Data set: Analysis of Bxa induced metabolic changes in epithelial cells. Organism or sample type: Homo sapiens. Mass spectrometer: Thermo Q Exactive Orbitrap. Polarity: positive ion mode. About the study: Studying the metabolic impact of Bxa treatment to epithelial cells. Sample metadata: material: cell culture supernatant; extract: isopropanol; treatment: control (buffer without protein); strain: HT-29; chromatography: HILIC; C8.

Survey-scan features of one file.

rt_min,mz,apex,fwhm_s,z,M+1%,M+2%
0.05,203.081,2.3e5,4,-,-,-
0.12,203.081,2.3e5,2,-,-,-
0.19,203.081,2.4e5,8,-,-,-
0.28,203.081,2.2e5,2,-,-,-
0.39,203.081,2.3e5,2,-,-,-
0.44,203.081,2.3e5,3,-,-,-
0.46,145.170,2.6e5,5,1,8,-
0.52,198.185,4.1e5,1,-,-,-
0.57,198.185,4.3e5,4,-,-,-
0.63,198.185,4.3e5,7,-,-,-
0.64,250.988,2.7e5,11,-,-,-
0.74,198.185,4.2e5,4,-,-,-
0.80,262.180,2.6e5,19,-,-,-
0.83,262.180,2.8e5,40,-,-,-
0.92,296.046,4.9e5,7,1,4,-
0.93,272.970,3.6e5,8,-,-,-
0.93,486.346,2.6e5,6,1,24,3
0.94,265.004,3.0e5,4,-,-,-
0.95,250.988,1.8e6,8,1,2,-
1.03,355.064,2.6e6,6,-,-,-
1.05,356.067,5.2e5,6,-,-,-
1.10,241.004,2.0e6,1,-,-,-
1.11,265.003,1.0e7,1,-,-,-
1.14,265.003,1.3e7,5,1,3,-
1.14,241.003,3.3e6,3,1,1,-
1.14,269.035,3.0e5,6,1,3,-
1.14,310.062,2.6e5,6,1,4,-
1.29,228.196,2.6e5,62,-,-,-
1.30,198.185,4.2e5,14,-,-,-
1.36,196.170,3.0e5,19,-,-,-
1.44,369.352,8.6e5,5,1,30,4
1.46,684.203,2.8e5,3,1,56,38
1.47,610.185,6.4e5,3,1,51,31
1.47,663.454,2.8e6,3,1,46,11
1.47,680.481,2.6e6,3,1,48,12
1.47,708.512,3.1e5,3,1,50,12
1.48,536.166,4.6e5,3,1,45,27
1.50,72.703,2.2e5,2,-,-,-
1.52,654.332,1.1e7,6,1,37,8
1.52,637.306,2.2e6,5,1,37,7
1.52,72.703,2.8e5,5,-,-,-
1.53,682.364,3.7e5,8,1,40,9
1.58,556.276,2.3e5,4,1,32,5
1.58,484.255,2.5e6,4,1,27,4
1.58,506.239,5.7e5,3,1,28,5
1.61,269.100,3.0e5,3,1,17,5
1.61,578.260,2.3e5,3,1,32,6
1.62,446.239,4.9e5,4,1,22,3
1.62,407.016,3.8e5,3,1,11,8
1.62,442.171,2.8e5,3,1,20,3
1.62,149.060,2.7e5,3,1,9,-
1.63,490.265,4.7e5,4,1,23,4
1.63,614.245,2.7e5,3,1,33,6
1.63,413.217,5.2e5,4,1,22,3
1.63,502.244,5.2e5,3,1,30,4
1.63,430.244,3.3e5,3,1,22,-
1.65,534.292,2.6e5,4,1,25,4
1.66,522.239,8.6e5,3,1,24,7
1.66,449.149,6.2e5,3,1,19,3
1.66,277.128,2.7e5,3,1,13,-
1.68,388.161,2.4e5,3,1,17,-
1.69,267.172,4.4e5,3,1,12,5
1.74,399.251,7.5e6,2,1,20,2
1.74,421.233,2.0e5,2,1,23,-
1.76,338.342,5.7e6,3,1,24,2
1.76,675.677,2.3e5,2,1,47,11
1.77,228.196,2.8e6,3,1,14,1
1.77,244.191,1.7e6,3,1,15,-
1.77,209.154,7.4e5,3,1,15,-
1.77,208.170,6.9e5,3,1,12,-
1.77,191.143,4.8e5,3,1,13,-
1.77,408.309,4.8e5,3,1,22,-
1.77,173.132,4.1e5,3,1,13,-
1.77,771.646,2.1e5,2,1,49,13
1.77,226.180,4.0e6,3,1,14,1
1.77,198.185,6.1e5,4,-,-,-
1.77,285.095,2.6e5,3,1,18,4
1.77,431.385,2.4e5,3,1,26,-
1.78,387.194,1.1e6,3,1,22,2
1.78,404.220,2.1e5,2,1,23,-
1.83,265.003,4.9e7,4,1,3,-
1.83,279.019,1.8e6,4,1,4,-
1.83,310.062,1.0e6,4,1,5,-
1.83,501.989,1.0e6,2,1,4,-
1.83,237.993,6.2e5,4,1,2,-
1.83,223.977,4.1e5,3,-,-,-
1.83,282.030,3.3e5,3,1,3,-
1.83,241.004,2.2e5,4,-,-,-
1.83,352.322,2.7e5,3,1,21,-
1.87,355.064,1.2e7,5,1,22,4
1.88,336.326,3.0e5,2,1,21,-
1.88,377.046,2.1e5,6,1,19,-
1.89,228.196,1.4e6,2,1,13,-
1.89,528.181,4.6e5,2,1,26,3
1.89,484.191,4.3e5,2,1,22,-
1.90,192.102,1.2e6,2,1,12,-
1.90,244.191,6.2e5,2,1,13,-
1.90,526.432,3.5e5,2,1,25,5
1.90,482.406,3.2e5,2,1,22,-
1.90,243.088,3.0e5,1,1,11,-
1.90,570.458,3.0e5,4,1,29,7
1.90,242.212,2.0e5,1,1,16,-
1.97,262.180,7.7e5,10,1,17,1
1.99,283.050,3.2e5,11,-,-,-
1.99,330.301,2.6e5,10,1,21,-
1.99,719.059,2.2e5,12,-,-,-
1.99,446.054,2.1e5,11,1,15,58
2.00,713.068,1.2e6,12,1,10,79
2.00,338.051,6.2e5,10,-,-,-
2.00,340.048,4.9e5,11,-,-,-
2.00,709.074,4.9e5,12,1,11,-
2.00,287.044,3.2e5,11,-,-,-
2.00,336.053,3.1e5,11,-,-,-
2.00,177.044,3.0e5,11,-,-,-
2.00,288.290,2.8e5,11,1,18,-
2.00,179.041,2.8e5,11,-,-,-
2.00,711.071,9.6e5,12,1,11,-
2.00,285.047,5.0e5,11,-,-,-
2.01,717.062,5.4e5,12,1,6,-
2.03,316.321,2.1e5,10,-,-,-
2.15,196.170,2.4e5,53,-,-,-
2.24,438.379,2.3e5,3,1,25,-
2.26,228.196,1.7e6,2,1,15,1
2.26,369.080,3.9e5,2,1,19,4
2.26,226.180,1.1e6,2,1,12,1
2.26,244.191,9.8e5,2,1,14,-
2.26,528.181,2.2e5,3,1,29,5
2.27,355.064,6.6e6,23,1,21,4
2.27,377.046,2.4e5,18,1,23,4
2.29,180.066,4.0e5,6,1,10,-
2.29,105.033,2.6e5,6,-,-,-
2.39,400.233,2.0e5,5,1,19,-
2.40,194.081,4.4e6,10,1,11,1
2.40,76.039,5.8e5,10,1,2,-
2.41,180.102,1.1e6,7,1,11,-
2.52,160.043,2.9e5,4,1,7,-
2.52,196.170,2.1e5,7,-,-,-
2.54,335.106,5.3e5,11,1,17,5
2.54,267.098,6.5e5,15,1,13,1
2.57,196.170,2.0e5,3,-,-,-
2.77,202.107,2.0e5,7,-,-,-
2.83,318.136,1.4e6,22,1,13,-
2.83,317.139,3.4e5,21,-,-,-
2.83,246.114,2.1e5,23,1,11,-
2.87,220.118,1.7e7,13,1,10,1
2.87,202.107,3.6e5,10,1,9,-
2.87,242.100,2.3e5,5,1,9,-
2.89,242.100,2.2e5,3,1,10,-
3.14,86.060,3.1e5,18,-,-,-
3.14,146.081,2.0e5,18,1,7,-
3.14,198.185,3.0e5,41,-,-,-
3.18,114.091,1.1e6,3,-,-,-
3.24,114.091,1.9e6,3,-,-,-
3.30,114.091,2.1e6,9,-,-,-
3.46,123.055,6.0e5,1,-,-,-
3.49,251.078,3.0e5,20,-,-,-
3.51,123.055,7.4e6,3,-,-,-
3.57,177.044,2.2e5,3,-,-,-
3.59,123.055,1.2e7,7,1,7,-
3.64,123.055,1.1e7,1,-,-,-
3.65,177.044,2.6e5,6,-,-,-
3.65,123.055,1.1e7,3,-,-,-
3.66,151.096,2.6e5,3,-,-,-
3.71,124.059,6.4e5,5,-,-,-
3.71,123.055,7.8e6,1,1,0,-
3.72,123.055,1.0e7,5,1,0,-
3.76,123.055,4.4e6,4,-,-,-
3.78,151.096,3.7e5,14,1,6,-
3.83,198.185,2.7e5,49,-,-,-
3.90,353.117,4.6e5,36,1,17,-
3.92,123.055,6.3e5,6,-,-,-
4.04,528.180,6.4e5,41,-,-,-
4.07,245.077,3.1e5,16,1,10,-
4.13,195.123,4.7e5,13,1,9,-
4.19,160.043,1.4e6,4,1,6,4
4.19,176.071,3.6e5,4,1,11,-
4.19,335.106,3.1e5,4,1,16,4
4.26,709.073,5.6e5,107,1,9,-
4.27,717.062,5.8e5,107,-,-,-
4.27,713.067,1.3e6,108,1,10,79
4.27,711.070,1.1e6,108,1,11,-
4.27,719.059,2.4e5,108,1,7,-
4.27,552.061,2.2e5,52,-,-,-
4.28,338.051,7.4e5,85,-,-,-
4.28,285.047,5.9e5,63,-,-,-
4.28,336.054,3.8e5,80,-,-,-
4.28,283.050,3.7e5,62,-,-,-
4.28,287.044,3.6e5,64,-,-,-
4.28,446.054,2.2e5,66,-,-,-
4.28,342.045,2.6e5,68,-,-,-
4.30,340.048,6.0e5,84,-,-,-
4.35,528.181,6.0e5,6,-,-,-
4.41,179.041,4.4e5,70,-,-,-
4.41,177.044,4.2e5,46,-,-,-
4.44,198.185,2.2e5,3,-,-,-
4.45,177.044,4.5e5,7,-,-,-
4.48,198.185,2.0e5,3,-,-,-
4.49,309.127,2.6e7,11,1,18,4
4.49,323.106,6.8e6,12,1,16,5
4.49,325.122,1.4e6,15,1,16,5
